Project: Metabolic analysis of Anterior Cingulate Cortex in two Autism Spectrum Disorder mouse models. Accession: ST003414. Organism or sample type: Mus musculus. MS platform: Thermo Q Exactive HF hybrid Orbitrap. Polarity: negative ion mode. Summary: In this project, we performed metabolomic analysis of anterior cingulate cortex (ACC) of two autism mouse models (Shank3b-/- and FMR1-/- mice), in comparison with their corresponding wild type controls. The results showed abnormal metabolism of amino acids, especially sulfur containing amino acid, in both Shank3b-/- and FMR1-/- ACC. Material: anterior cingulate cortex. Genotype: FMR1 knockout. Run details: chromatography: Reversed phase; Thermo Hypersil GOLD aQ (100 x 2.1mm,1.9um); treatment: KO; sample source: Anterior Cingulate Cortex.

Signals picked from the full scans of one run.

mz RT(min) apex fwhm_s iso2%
454.2280 12.21 1.4e5 4 -
377.2012 12.21 1.2e5 6 -
244.9548 12.22 9.8e5 101 -
148.0283 12.23 1.7e5 81 -
209.1188 12.23 1.5e5 6 -
323.1544 12.23 1.1e5 3 -
244.0280 12.23 9.5e4 57 -
211.1345 12.23 2.2e5 4 -
1055.6012 12.24 1.3e5 4 -
258.9704 12.24 2.1e5 26 -
319.0651 12.24 1.8e5 52 -
321.0581 12.24 1.6e5 55 -
259.0495 12.24 1.3e5 65 -
209.0428 12.24 1.0e5 53 -
276.0543 12.25 7.8e5 148 -
218.9585 12.25 4.9e5 249 -
234.0429 12.25 3.5e5 189 -
176.0203 12.25 2.5e5 203 -
217.9622 12.25 2.4e5 241 -
242.9620 12.25 2.3e5 84 -
274.0617 12.25 1.8e5 88 -
115.9172 12.25 1.4e5 6 -
245.0666 12.25 1.3e5 5 -
193.0306 12.25 1.1e5 15 -
215.0427 12.25 1.0e5 6 -
1054.1638 12.25 1.0e5 2 -
231.0510 12.26 8.3e5 14 -
174.0246 12.26 4.5e5 256 -
175.0208 12.26 4.3e5 256 -
173.9552 12.26 3.8e5 36 -
235.0394 12.26 3.2e5 147 -
247.0592 12.26 2.0e5 11 -
307.1593 12.26 2.0e5 4 -
175.9516 12.26 1.8e5 24 -
173.0283 12.26 1.7e5 216 -
203.0351 12.26 1.6e5 28 -
202.0388 12.26 1.0e5 49 -
194.0307 12.26 2.3e5 169 -
132.0133 12.26 1.6e5 145 -
1055.6634 12.26 1.5e5 2 -
189.0365 12.27 1.9e5 101 -
993.2698 12.28 4.6e5 5 -
246.0629 12.28 2.5e5 12 -
989.6278 12.28 2.4e5 3 -
990.3345 12.28 2.2e5 4 -
937.8099 12.28 2.1e5 2 -
991.1536 12.28 1.3e5 4 -
192.0348 12.28 1.1e5 16 -
1055.4131 12.28 5.4e5 5 -
933.8708 12.28 4.2e5 5 -
801.4129 12.28 3.7e5 5 -
937.0347 12.28 2.6e5 2 -
1118.3835 12.28 2.5e5 5 -
1206.4727 12.28 2.0e5 3 -
1118.5840 12.28 2.0e5 7 -
1197.9813 12.28 2.0e5 4 -
1294.5927 12.28 1.9e5 4 -
988.9817 12.28 1.8e5 3 -
201.1501 12.28 1.4e5 2 -
1051.9180 12.29 7.0e5 4 -
931.7083 12.29 4.7e5 4 -
1202.2632 12.29 4.2e5 5 -
1121.9122 12.29 4.2e5 2 -
888.5042 12.29 3.8e5 5 -
844.1289 12.29 3.5e5 5 -
798.4149 12.29 3.1e5 3 -
838.6369 12.29 3.0e5 6 -
297.0480 12.29 2.9e5 5 -
1125.5764 12.29 2.7e5 4 -
932.0429 12.29 2.6e5 6 -
1055.2871 12.29 2.6e5 8 -
309.2079 12.29 1.8e5 4 -
311.0214 12.29 1.5e5 10 -
934.8144 12.30 8.2e5 5 -
934.9263 12.30 7.5e5 5 -
986.6321 12.30 6.2e5 3 -
838.5373 12.30 5.8e5 5 -
885.8244 12.30 5.7e5 4 -
1055.4768 12.30 5.5e5 3 -
935.0932 12.30 5.5e5 6 -
986.5140 12.30 4.7e5 4 -
986.5736 12.30 4.6e5 5 -
1048.2964 12.30 4.5e5 4 -
989.7437 12.30 4.4e5 5 -
882.9342 12.30 4.4e5 3 -
1125.7058 12.30 4.3e5 4 -
938.1444 12.30 4.3e5 6 -
838.5868 12.30 4.2e5 4 -
993.1524 12.30 3.8e5 5 -
844.2789 12.30 3.5e5 3 -
989.6862 12.30 3.5e5 5 -
1125.7736 12.30 3.4e5 7 -
885.4022 12.30 3.3e5 7 -
931.5400 12.30 3.3e5 7 -
801.1737 12.30 3.0e5 5 -
803.8364 12.30 3.0e5 2 -
379.2165 12.30 2.8e5 5 -
843.9797 12.30 2.8e5 5 -
1048.1087 12.30 2.8e5 3 -
153.0160 12.30 2.5e5 37 -
838.6871 12.30 2.4e5 6 -
1206.3285 12.30 2.3e5 7 -
1058.9687 12.30 2.2e5 7 -
803.9334 12.30 2.2e5 3 -
1058.9066 12.30 2.2e5 4 -
353.2340 12.30 2.2e5 4 -
935.7000 12.30 2.1e5 3 -
1051.6021 12.30 1.9e5 5 -
1299.3544 12.30 1.7e5 9 -
990.3937 12.30 1.7e5 5 -
201.9580 12.30 1.7e5 8 -
992.2703 12.30 1.6e5 3 -
1055.0980 12.30 1.6e5 4 -
1118.6496 12.30 1.6e5 8 -
1295.0558 12.30 1.6e5 3 -
1050.5433 12.30 1.3e5 5 -
114.9497 12.30 1.1e5 4 -
885.6669 12.30 6.9e5 4 -
931.5960 12.30 5.7e5 5 -
989.8032 12.30 5.4e5 3 -
1052.1053 12.30 4.9e5 5 -
888.5563 12.30 4.8e5 5 -
885.4552 12.30 4.8e5 4 -
798.5113 12.30 4.7e5 4 -
885.9294 12.30 4.6e5 3 -
838.3862 12.30 4.3e5 4 -
1055.5375 12.30 4.1e5 4 -
888.6619 12.30 3.8e5 5 -
990.2164 12.30 3.7e5 4 -
885.9836 12.30 3.7e5 3 -
133.9241 12.30 3.5e5 8 -
990.2748 12.30 3.2e5 4 -
1122.4463 12.30 3.0e5 4 -
1202.1929 12.30 2.8e5 5 -
1202.6202 12.30 2.5e5 6 -
764.8478 12.30 2.5e5 3 -
1299.1243 12.30 2.3e5 6 -
801.0313 12.30 2.3e5 3 -
1402.7285 12.30 2.1e5 3 -
938.4218 12.30 2.1e5 3 -
1206.7566 12.30 1.8e5 5 -
1299.0465 12.30 1.7e5 3 -
762.0351 12.30 1.5e5 4 -
1129.3685 12.30 1.4e5 4 -
479.2110 12.30 1.3e5 5 -
130.9294 12.30 1.3e5 9 -
1210.2515 12.30 1.3e5 4 -
885.7190 12.31 8.9e5 3 -
990.0392 12.31 8.3e5 5 -
990.0985 12.31 7.7e5 6 -
1051.7914 12.31 7.2e5 3 -
931.6517 12.31 7.1e5 3 -
885.5608 12.31 6.8e5 3 -
841.2824 12.31 6.6e5 3 -
989.9221 12.31 6.6e5 4 -
934.7585 12.31 6.6e5 4 -
1051.9823 12.31 6.5e5 3 -
882.6182 12.31 6.5e5 3 -
841.4329 12.31 6.1e5 4 -
841.3823 12.31 6.1e5 4 -
882.5651 12.31 6.1e5 5 -
841.1819 12.31 6.1e5 2 -
838.4864 12.31 5.7e5 3 -
1051.8544 12.31 5.5e5 5 -
1122.2451 12.31 5.4e5 2 -
934.6472 12.31 5.4e5 2 -
882.7232 12.31 5.3e5 5 -
986.7505 12.31 5.2e5 3 -
131.9448 12.31 5.0e5 32 -
801.2212 12.31 4.5e5 4 -
888.8203 12.31 4.4e5 4 -
838.3369 12.31 4.3e5 3 -
993.2109 12.31 4.2e5 4 -
801.1263 12.31 4.1e5 5 -
1048.5462 12.31 4.1e5 4 -
1206.2588 12.31 4.1e5 4 -
844.2295 12.31 4.0e5 4 -
1048.4209 12.31 4.0e5 3 -
801.0784 12.31 3.9e5 4 -
882.4078 12.31 3.9e5 2 -
986.4552 12.31 3.7e5 5 -
1048.1720 12.31 3.6e5 6 -
1121.8450 12.31 3.5e5 5 -
938.1998 12.31 3.4e5 5 -
1202.4084 12.31 3.4e5 7 -
1051.7303 12.31 3.4e5 8 -
888.7149 12.31 3.4e5 3 -
421.1186 12.31 3.4e5 8 -
986.9281 12.31 3.3e5 4 -
935.1477 12.31 3.2e5 7 -
1125.9060 12.31 3.2e5 6 -
1121.7766 12.31 3.2e5 3 -
888.4523 12.31 3.2e5 7 -
764.8015 12.31 3.1e5 6 -
935.2587 12.31 2.9e5 4 -
800.9829 12.31 2.8e5 3 -
1294.8987 12.31 2.7e5 6 -
932.0979 12.31 2.7e5 4 -
798.6526 12.31 2.3e5 3 -
986.2771 12.31 2.3e5 3 -
1118.1157 12.31 2.3e5 6 -
156.9451 12.31 2.3e5 14 -
376.2169 12.31 2.3e5 3 -
798.4633 12.31 2.3e5 4 -
993.6255 12.31 2.2e5 4 -
1198.1975 12.31 2.2e5 4 -
884.7198 12.31 2.2e5 4 -
1198.2714 12.31 2.1e5 6 -
1206.1170 12.31 2.1e5 5 -
1206.0453 12.31 2.0e5 3 -
762.1702 12.31 1.9e5 6 -
279.1278 12.31 1.8e5 2 -
992.9764 12.31 1.8e5 6 -
1294.8242 12.31 1.8e5 7 -
844.4295 12.31 1.7e5 5 -
1290.4462 12.31 1.7e5 2 -
1054.2246 12.31 1.7e5 3 -
116.9316 12.31 1.6e5 6 -
885.3494 12.31 1.5e5 2 -
1050.6048 12.31 1.3e5 3 -
335.2086 12.31 1.3e5 6 -
882.6702 12.32 7.2e5 6 -
989.8629 12.32 7.0e5 4 -
938.0329 12.32 6.0e5 2 -
841.4833 12.32 5.9e5 5 -
1118.2507 12.32 5.9e5 3 -
841.2324 12.32 5.8e5 4 -
990.1577 12.32 5.8e5 5 -
885.7720 12.32 5.4e5 5 -
882.7762 12.32 5.2e5 4 -
931.9862 12.32 5.1e5 4 -
882.8294 12.32 4.9e5 3 -
986.8093 12.32 4.9e5 4 -
986.6912 12.32 4.8e5 4 -
844.0784 12.32 4.6e5 4 -
1202.3349 12.32 4.3e5 6 -
1048.2336 12.32 4.2e5 3 -
993.4464 12.32 4.2e5 4 -
882.5121 12.32 3.9e5 5 -
798.5585 12.32 3.7e5 5 -
445.1880 12.32 3.7e5 5 -
1294.7456 12.32 3.7e5 4 -
841.0317 12.32 3.6e5 3 -
801.2690 12.32 3.5e5 3 -
993.5050 12.32 3.4e5 4 -
841.1321 12.32 3.2e5 4 -
1055.2246 12.32 3.1e5 6 -
841.5836 12.32 3.0e5 4 -
888.3974 12.32 2.9e5 2 -
931.4850 12.32 2.8e5 5 -
1048.6118 12.32 2.8e5 4 -
1126.1061 12.32 2.8e5 5 -
888.8738 12.32 2.8e5 4 -
798.3686 12.32 2.6e5 6 -
886.0355 12.32 2.6e5 5 -
988.8031 12.32 2.6e5 3 -
1121.7103 12.32 2.5e5 6 -
993.5644 12.32 2.5e5 6 -
1202.0454 12.32 2.4e5 8 -
988.8635 12.32 2.2e5 5 -
1050.6663 12.32 2.2e5 3 -
728.9451 12.32 2.2e5 3 -
937.0905 12.32 2.1e5 5 -
804.0272 12.32 2.1e5 3 -
941.3625 12.32 2.0e5 4 -
762.1230 12.32 2.0e5 4 -
1407.5574 12.32 2.0e5 4 -
887.8209 12.32 2.0e5 5 -
1294.9747 12.32 1.9e5 5 -
988.7448 12.32 1.8e5 4 -
931.7632 12.32 6.2e5 4 -
841.3329 12.32 5.5e5 4 -
989.9809 12.32 5.5e5 4 -
931.9307 12.32 5.0e5 4 -
938.0889 12.32 5.0e5 5 -
1121.9787 12.32 4.8e5 4 -
1052.0423 12.32 4.7e5 5 -
888.7662 12.32 3.9e5 5 -
993.0944 12.32 3.9e5 5 -
1202.4781 12.32 3.4e5 5 -
1126.0412 12.32 3.2e5 7 -
1118.3178 12.32 3.2e5 5 -
986.3952 12.32 3.0e5 6 -
267.0140 12.32 2.6e5 8 -
1198.3415 12.32 2.4e5 5 -
232.9759 12.32 2.2e5 8 -
1206.1859 12.32 2.2e5 6 -
1052.2309 12.32 2.1e5 5 -
1118.0500 12.32 1.8e5 5 -
1124.5754 12.32 1.8e5 4 -
220.0358 12.32 1.7e5 10 -
897.9296 12.32 1.4e5 4 -
100.9263 12.33 8.2e5 360 -
934.8705 12.33 8.0e5 5 -
217.0036 12.33 7.5e5 9 -
885.5080 12.33 5.9e5 5 -
1122.1111 12.33 5.3e5 4 -
838.4363 12.33 5.2e5 4 -
115.8979 12.33 4.6e5 10 -
934.7035 12.33 4.5e5 4 -
935.2039 12.33 4.3e5 3 -
937.9217 12.33 4.3e5 5 -
1051.6663 12.33 4.3e5 3 -
937.9773 12.33 4.0e5 6 -
1118.5180 12.33 4.0e5 4 -
1055.3513 12.33 3.8e5 5 -
986.8691 12.33 3.8e5 5 -
937.8660 12.33 3.5e5 5 -
882.8820 12.33 3.3e5 7 -
1048.3603 12.33 3.3e5 5 -
764.7115 12.33 3.3e5 2 -
941.1417 12.33 3.2e5 4 -
415.2647 12.33 3.0e5 6 -
762.2150 12.33 2.6e5 5 -
115.9260 12.33 2.6e5 10 -
1198.1259 12.33 2.5e5 5 -
266.0176 12.33 2.4e5 8 -
933.9816 12.33 2.3e5 6 -
1052.3538 12.33 2.3e5 6 -
1126.2417 12.33 2.2e5 6 -
1121.0456 12.33 2.1e5 4 -
1125.6380 12.33 1.9e5 7 -
803.7424 12.33 1.9e5 3 -
188.0403 12.33 1.8e5 92 -
1055.1615 12.33 1.7e5 6 -
1210.5371 12.33 1.6e5 6 -
1299.1991 12.33 1.6e5 5 -
111.0205 12.33 1.1e5 108 -
993.3278 12.33 6.8e5 3 -
213.1501 12.33 5.0e5 5 -
115.9442 12.33 4.1e5 3 -
934.5904 12.33 3.5e5 2 -
996.7946 12.33 3.4e5 3 -
844.0283 12.33 3.2e5 6 -
1129.5663 12.33 2.8e5 2 -
1206.3996 12.33 2.7e5 8 -
1346.8964 12.33 2.4e5 4 -
992.1510 12.33 2.1e5 4 -
996.7376 12.33 2.1e5 2 -
216.0389 12.34 8.5e5 16 -
993.3868 12.34 4.5e5 5 -
844.1798 12.34 4.4e5 2 -
885.8776 12.34 4.0e5 2 -
888.6100 12.34 3.4e5 6 -
1125.8413 12.34 3.4e5 8 -
938.3106 12.34 3.2e5 5 -
101.9245 12.34 2.2e5 168 -
992.2101 12.34 2.1e5 7 -
208.9220 12.34 1.9e5 15 -
310.0249 12.34 1.9e5 9 -
991.9772 12.35 1.8e5 2 -
152.0195 12.35 1.7e5 175 -
126.9304 12.35 1.3e5 14 -
208.0466 12.35 9.8e4 99 -
990.3327 12.36 3.3e5 2 -
941.1946 12.36 3.0e5 2 -
230.0546 12.36 2.2e5 12 -
1346.6439 12.36 1.5e5 2 -
937.0318 12.36 1.4e5 5 -
177.9687 12.36 1.1e5 39 -
202.0388 12.36 9.6e4 55 -
195.0268 12.36 2.2e5 23 -
258.9705 12.36 2.2e5 79 -
1124.7076 12.36 1.7e5 3 -
169.1238 12.36 1.5e5 6 -
252.9288 12.36 1.5e5 8 -
245.0665 12.36 1.1e5 5 -
277.0507 12.37 5.6e5 164 -
275.0580 12.37 4.9e5 152 -
290.0701 12.37 1.4e5 10 -
1059.0939 12.37 1.2e5 3 -
278.9254 12.37 1.2e5 16 -
307.1589 12.37 1.2e5 2 -
287.2234 12.38 2.9e5 5 -
257.9742 12.38 1.7e5 81 -
116.9059 12.38 1.8e5 13 -
160.8990 12.38 1.0e5 9 -
241.1815 12.39 2.5e5 4 -
329.2342 12.40 1.7e5 19 -
277.1814 12.40 2.3e5 3 -
231.9393 12.40 2.3e5 75 -
162.9346 12.40 1.8e5 102 -
245.9548 12.40 1.7e5 99 -
327.1644 12.41 3.1e5 11 -
242.9620 12.41 2.3e5 104 -
202.8579 12.41 1.5e5 107 -
246.9509 12.41 1.0e5 96 -
140.9310 12.42 1.8e5 128 -
115.9163 12.42 1.4e5 6 -
514.2856 12.42 1.1e5 4 -
129.0925 12.42 1.1e5 114 -
285.2078 12.43 6.8e5 6 -
198.8648 12.43 2.3e5 101 -
157.9451 12.43 1.1e5 84 -
228.9465 12.44 2.6e5 97 -
205.9429 12.44 2.4e5 106 -
219.1395 12.44 2.4e5 4 -
473.2197 12.44 1.9e5 5 -
231.8700 12.45 1.2e5 89 -
116.9516 12.46 1.7e5 7 -
